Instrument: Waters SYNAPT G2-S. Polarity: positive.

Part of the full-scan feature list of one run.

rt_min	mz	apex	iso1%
8.12	271.115	4.4e2	-
8.12	138.965	2.3e2	-
8.14	209.925	2.9e2	-
8.14	293.112	2.7e2	-
8.14	265.141	2.1e2	-
8.16	131.945	3.6e2	-
8.16	168.993	2.0e2	-
8.16	279.863	1.9e2	-
8.16	309.186	1.5e2	-
8.20	127.026	2.8e2	-
8.20	161.006	2.5e2	-
8.20	149.091	2.4e2	-
8.20	179.084	2.2e2	-
8.20	153.085	1.5e2	-
8.22	159.112	3.1e2	-
8.22	197.124	3.1e2	-
8.22	145.029	2.5e2	-
8.22	118.021	2.4e2	-
8.22	199.177	2.2e2	-
8.22	225.107	2.0e2	-
8.22	217.955	1.7e2	-
8.24	345.192	4.6e2	-
8.24	393.187	3.8e2	-
8.24	230.141	3.4e2	-
8.24	245.113	3.2e2	-
8.24	251.125	2.7e2	-
8.24	140.063	2.3e2	-
8.24	102.948	2.1e2	-
8.24	140.984	2.0e2	-
8.26	179.065	3.5e2	-
8.26	125.981	3.1e2	-
8.26	181.104	3.0e2	-
8.26	174.086	2.8e2	-
8.26	151.917	2.7e2	-
8.26	117.085	2.7e2	-
8.26	114.086	1.9e2	-
8.26	175.128	1.8e2	-
8.26	167.103	1.5e2	-
8.28	118.026	3.3e2	-
8.28	130.058	1.8e2	-
8.28	307.861	1.7e2	-
8.28	283.114	1.0e2	-
8.30	89.933	4.6e2	-
8.30	127.973	2.8e2	-
8.30	192.143	2.7e2	-
8.30	182.186	2.1e2	-
8.33	142.961	4.5e2	-
8.33	181.929	3.8e2	-
8.33	183.110	3.6e2	-
8.33	174.144	3.4e2	-
8.33	269.099	2.9e2	-
8.33	218.154	1.7e2	-
8.34	252.026	4.2e2	-
8.34	162.087	3.4e2	-
8.34	213.109	3.0e2	-
8.34	124.081	2.3e2	-
8.34	146.976	1.7e2	-
8.36	214.914	4.6e2	-
8.36	184.881	3.0e2	-
8.36	296.017	1.8e2	-
8.37	115.958	3.5e2	-
8.37	119.079	3.2e2	-
8.42	114.965	4.1e2	-
8.42	89.064	2.0e2	-
8.44	105.947	2.9e2	-
8.44	116.970	2.8e2	-
8.44	172.972	2.6e2	-
8.44	124.958	2.3e2	-
8.51	327.179	3.9e2	-
8.54	900.649	2.9e2	-
8.57	301.167	2.0e2	-
8.63	217.954	3.1e2	-
8.66	191.936	2.8e2	-
8.66	105.028	2.7e2	-
8.66	142.962	2.3e2	-
8.69	127.026	3.6e2	-
8.69	284.293	2.0e2	-
8.69	114.085	1.4e2	-
8.73	257.135	4.6e2	-
8.73	161.073	4.5e2	-
8.73	118.025	3.1e2	-
8.73	218.926	2.3e2	-
8.73	290.859	1.8e2	-
8.73	177.068	1.8e2	-
8.73	138.985	1.7e2	-
8.73	163.071	1.4e2	-
8.76	181.104	3.0e2	-
8.76	296.019	2.6e2	-
8.76	191.101	2.5e2	-
8.76	109.963	2.0e2	-
8.79	163.035	2.7e2	-
8.79	101.053	2.6e2	-
8.79	199.177	2.2e2	-
8.79	215.035	1.8e2	-
8.85	329.161	3.9e2	-
8.85	197.124	3.5e2	-
8.85	133.096	3.1e2	-
8.85	251.017	2.8e2	-
8.85	192.945	2.6e2	-
8.85	176.103	1.9e2	-
8.88	170.093	2.5e2	-
8.88	209.925	2.2e2	-
8.88	189.958	2.0e2	-
8.88	161.056	1.6e2	-
8.88	90.501	1.5e2	-
8.88	280.993	1.5e2	-
8.88	174.122	1.2e2	-
8.91	139.033	3.0e2	-
8.91	179.085	2.9e2	-
8.91	145.031	2.8e2	-
8.91	140.063	2.7e2	-
8.91	176.924	1.8e2	-
8.91	317.050	1.7e2	-
8.93	429.245	3.3e2	-
8.93	179.059	3.0e2	-
8.93	261.133	2.3e2	-
8.93	142.118	1.8e2	-
8.96	118.021	3.4e2	-
8.96	161.091	2.7e2	-
8.96	177.087	1.9e2	-
8.96	383.136	1.6e2	-
8.98	119.079	2.8e2	-
8.98	284.239	2.7e2	-
8.98	165.986	1.6e2	-
8.98	191.068	1.5e2	-
8.98	414.279	1.4e2	-
9.04	312.328	3.8e2	-
9.04	175.072	3.6e2	-
9.04	131.944	2.4e2	-
9.04	155.065	2.3e2	-
9.06	227.088	2.5e2	-
9.06	97.954	2.1e2	-
9.06	209.112	1.9e2	-
9.06	293.110	1.8e2	-
9.06	121.094	1.5e2	-
9.08	471.233	2.7e2	-
9.08	269.137	2.6e2	-
9.08	143.953	2.5e2	-
9.08	192.144	2.2e2	-
9.08	123.111	1.9e2	-
9.08	383.264	1.6e2	-
9.10	193.117	2.0e2	-
9.10	221.111	1.3e2	-
9.12	214.914	3.7e2	-
9.14	331.213	3.3e2	-
9.14	317.052	2.7e2	-
9.14	149.019	2.5e2	-
9.14	179.105	1.9e2	-
9.14	295.153	1.8e2	-
9.14	91.048	1.8e2	-
9.14	127.105	1.6e2	-
9.16	225.107	3.7e2	-
9.16	144.134	3.1e2	-
9.16	107.079	2.8e2	-
9.16	105.063	2.8e2	-
9.16	114.965	2.7e2	-
9.16	125.090	2.4e2	-
9.16	429.253	2.3e2	-
9.16	138.985	2.1e2	-
9.16	131.078	1.6e2	-
9.16	109.095	1.5e2	-
9.16	144.074	1.5e2	-
9.18	359.209	3.7e2	-
9.18	301.198	3.6e2	-
9.18	172.129	2.9e2	-
9.18	135.987	2.6e2	-
9.18	261.145	1.6e2	-
9.20	151.106	2.2e2	-
9.20	125.959	1.8e2	-
9.20	223.126	1.6e2	-
9.25	158.956	2.7e2	-
9.25	175.070	1.8e2	-
9.27	116.970	3.3e2	-
9.27	291.158	2.8e2	-
9.27	397.170	2.4e2	-
9.27	199.145	2.4e2	-
9.27	272.957	2.0e2	-
9.29	183.109	4.6e2	-
9.29	94.959	4.2e2	-
9.29	177.123	3.9e2	-
9.29	151.917	2.9e2	-
9.29	271.150	2.7e2	-
9.29	123.075	2.4e2	-
9.29	139.106	1.5e2	-
9.29	195.131	1.4e2	-
9.31	156.037	4.3e2	-
9.31	146.975	2.6e2	-
9.31	216.132	2.3e2	-
9.31	281.098	1.7e2	-
9.33	125.980	4.5e2	-
9.33	174.145	3.2e2	-
9.33	192.943	2.4e2	-
9.33	97.985	2.3e2	-
9.36	201.883	2.6e2	-
9.36	351.241	2.0e2	-
9.36	267.155	1.3e2	-
9.38	257.170	3.4e2	-
9.38	301.180	2.7e2	-
9.38	92.960	2.6e2	-
9.38	191.104	1.8e2	-
9.38	179.102	1.5e2	-
9.38	149.127	1.4e2	-
9.41	235.128	3.0e2	-
9.41	230.888	2.3e2	-
9.41	174.077	1.3e2	-
9.46	285.167	4.0e2	-
9.46	181.929	2.8e2	-
9.46	87.997	2.5e2	-
9.46	208.940	2.3e2	-
9.46	112.961	2.3e2	-
9.46	181.101	1.8e2	-
9.50	77.032	3.0e2	-
9.50	172.972	2.4e2	-
9.50	174.124	1.9e2	-
9.52	233.113	3.9e2	-
9.52	240.091	3.1e2	-
9.52	105.947	2.2e2	-
9.52	290.858	1.8e2	-
9.55	156.038	3.4e2	-
9.55	225.909	2.9e2	-
9.55	261.145	2.0e2	-
9.55	101.958	1.6e2	-
9.58	149.090	3.1e2	-
9.58	207.133	2.9e2	-
9.58	318.155	2.4e2	-
9.58	78.992	1.8e2	-
9.58	232.889	1.7e2	-
9.60	157.078	4.3e2	-
9.60	284.292	3.1e2	-
9.60	233.072	2.3e2	-
9.60	122.957	1.8e2	-
9.63	124.950	3.2e2	-
9.63	193.120	2.8e2	-
9.63	116.968	2.2e2	-
9.63	90.500	2.0e2	-
9.63	216.125	1.5e2	-
9.68	218.154	4.2e2	-
9.68	284.296	3.9e2	-
9.68	185.110	3.2e2	-
9.68	121.022	2.5e2	-
9.68	187.124	2.0e2	-
9.68	357.175	1.8e2	-
9.68	147.110	1.7e2	-
9.68	158.092	1.5e2	-
9.69	483.168	3.7e2	-
9.69	133.095	2.9e2	-
9.69	223.130	2.1e2	-
9.69	135.111	1.8e2	-
9.69	121.059	1.5e2	-
9.69	222.125	1.4e2	-
9.69	469.179	1.1e2	-
9.72	266.150	4.4e2	-
9.72	126.967	3.8e2	-
9.72	228.194	3.6e2	-
9.72	339.183	2.4e2	-
9.72	81.063	2.3e2	-
9.72	211.165	2.1e2	-
9.72	105.063	2.0e2	-
9.72	221.114	1.1e2	-
9.74	235.166	2.9e2	-
9.74	229.066	2.7e2	-
9.74	129.064	2.4e2	-
9.74	209.114	2.3e2	-
9.74	100.503	2.3e2	-
9.76	175.144	3.8e2	-
9.76	140.986	3.7e2	-
9.76	461.184	2.5e2	-
9.76	156.885	2.3e2	-
9.76	234.220	2.1e2	-
9.76	211.129	2.0e2	-
9.76	331.214	1.7e2	-
9.76	310.204	1.6e2	-
9.76	67.047	1.1e2	-
9.76	123.074	1.1e2	-
9.80	203.102	3.2e2	-
9.80	191.937	1.5e2	-
9.82	190.932	3.1e2	-
9.82	317.051	3.1e2	-
9.82	384.268	2.0e2	-
9.82	251.177	1.7e2	-
9.87	111.085	3.5e2	-
9.87	109.963	2.8e2	-
9.87	199.177	2.8e2	-
9.87	156.039	2.7e2	-
9.87	225.108	2.7e2	-
9.87	131.944	2.4e2	-
9.87	281.100	2.3e2	-
9.87	158.956	2.2e2	-
9.87	338.347	2.1e2	-
9.87	214.139	1.8e2	-
9.87	429.245	1.7e2	-
9.87	293.173	1.5e2	-
9.89	343.191	2.0e2	-
9.89	271.152	2.0e2	-
9.89	172.128	2.0e2	-
9.89	207.132	1.4e2	-
9.89	196.882	1.1e2	-
9.90	112.961	3.9e2	-
9.90	135.075	3.7e2	-
9.90	219.053	2.7e2	-
9.90	397.165	2.7e2	-
9.90	295.193	2.3e2	-
9.90	207.171	1.9e2	-
9.90	353.196	1.9e2	-
9.90	248.236	1.7e2	-
9.92	281.173	3.4e2	-
9.92	251.124	3.1e2	-
9.92	267.194	3.0e2	-
9.92	241.885	2.5e2	-
9.92	189.086	2.4e2	-
9.92	247.890	2.2e2	-
9.92	240.094	1.8e2	-
9.92	101.052	1.4e2	-
9.92	97.985	1.2e2	-
9.94	209.114	4.3e2	-
9.94	343.176	4.2e2	-
9.94	90.500	3.4e2	-
9.94	102.006	2.1e2	-
9.96	453.220	3.2e2	-
9.96	249.146	2.5e2	-
9.96	149.091	2.2e2	-
9.96	107.080	2.1e2	-
9.96	131.924	1.8e2	-
9.96	174.123	1.5e2	-
9.96	138.974	1.4e2	-
9.96	123.110	1.2e2	-
9.98	673.308	3.6e2	-
9.98	293.108	3.5e2	-
9.98	175.108	2.8e2	-
9.98	315.216	2.6e2	-
9.98	261.147	2.4e2	-
9.98	361.183	2.1e2	-
9.99	130.960	3.6e2	-
9.99	383.263	2.5e2	-
9.99	195.132	2.5e2	-
9.99	309.208	2.5e2	-
9.99	309.172	1.2e2	-
10.00	345.208	3.8e2	-
10.00	140.990	3.6e2	-
10.00	657.328	3.5e2	-
10.00	179.060	2.2e2	-
10.00	113.052	2.0e2	-
10.00	244.882	1.5e2	-
10.02	277.141	3.0e2	-
10.02	143.976	2.6e2	-
10.02	358.177	2.4e2	-
10.02	145.095	2.2e2	-
10.02	171.112	1.8e2	-
10.02	383.219	1.8e2	-
10.02	239.163	1.7e2	-
10.04	265.178	3.6e2	-
10.04	289.142	2.7e2	-
10.04	180.078	1.5e2	-
10.06	287.162	3.8e2	-
10.06	413.145	3.4e2	-
10.06	127.973	3.1e2	-
10.06	558.441	3.0e2	-
10.06	479.235	2.8e2	-
10.06	207.134	2.2e2	-
10.06	163.143	2.2e2	-
10.06	207.171	1.8e2	-
10.06	372.316	1.6e2	-
10.06	255.122	1.4e2	-
10.11	291.156	4.6e2	-
10.11	161.090	4.3e2	-
10.11	100.504	3.6e2	-
10.11	109.095	3.3e2	-
10.11	297.170	3.0e2	-
10.11	189.159	2.2e2	-
10.11	114.963	2.1e2	-
10.11	331.210	2.1e2	-
10.11	149.054	2.0e2	-
10.14	281.102	4.3e2	-
10.14	158.091	3.1e2	-
10.14	107.079	2.5e2	-
10.14	173.129	2.4e2	-
10.17	218.152	3.7e2	-
10.17	279.157	2.9e2	-
10.17	323.167	1.1e2	-
10.19	235.168	3.6e2	-
10.19	156.036	3.4e2	-
10.19	233.071	3.0e2	-
10.19	307.193	2.1e2	-
10.19	315.159	2.1e2	-
10.21	343.213	3.6e2	-
10.21	397.275	3.1e2	-
10.21	437.270	2.6e2	-
10.21	293.175	2.4e2	-
10.21	181.118	1.9e2	-
10.21	225.909	1.8e2	-
10.23	311.149	3.3e2	-
10.23	351.262	3.2e2	-
10.23	297.216	3.1e2	-
10.23	429.251	3.0e2	-
10.23	151.106	2.7e2	-
10.23	453.244	2.6e2	-
10.23	308.210	2.4e2	-
10.23	203.102	2.2e2	-
10.23	165.087	1.4e2	-
10.24	413.278	3.0e2	-
